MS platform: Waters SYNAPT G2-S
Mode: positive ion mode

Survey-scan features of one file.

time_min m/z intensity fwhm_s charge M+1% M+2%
23.76 753.208 1.2e2 4 - - -
23.78 611.182 3.0e2 11 - - -
23.78 614.484 1.8e2 7 - - -
23.78 123.041 1.6e2 23 - - -
23.80 759.207 3.7e2 4 - - -
23.80 348.324 2.8e2 7 - - -
23.80 326.375 2.4e2 22 - - -
23.80 401.215 1.7e2 11 - - -
23.81 799.253 2.6e2 6 - - -
23.81 129.103 2.1e2 7 - - -
23.81 355.287 1.5e2 6 - - -
23.83 258.997 1.3e2 6 - - -
23.83 389.395 1.2e2 28 - - -
23.85 761.215 3.7e2 6 - - -
23.85 101.020 3.2e2 42 - - -
23.85 687.193 1.9e2 7 - - -
23.86 287.043 3.7e2 9 - - -
23.88 760.227 2.9e2 8 - - -
23.88 125.019 2.5e2 24 - - -
23.88 376.354 1.5e2 12 - - -
23.90 801.244 2.7e2 23 - - -
23.90 187.125 1.6e2 13 - - -
23.92 833.233 4.7e2 12 - - -
23.92 551.629 1.8e2 14 - - -
23.92 202.067 1.3e2 10 - - -
23.94 165.113 3.3e2 11 - - -
23.94 170.066 1.6e2 10 - - -
23.94 242.284 1.3e2 13 - - -
23.96 752.229 2.8e2 15 - - -
23.96 228.006 2.1e2 9 - - -
23.96 340.987 2.1e2 8 - - -
23.96 837.231 1.5e2 7 - - -
23.96 267.037 1.2e2 9 - - -
23.98 226.179 2.6e2 9 - - -
23.98 348.325 1.9e2 4 - - -
23.98 260.956 1.8e2 14 - - -
23.98 355.069 1.7e2 12 - - -
23.98 414.951 1.5e2 11 - - -
24.00 170.128 3.3e2 26 - - -
24.00 404.992 2.6e2 16 - - -
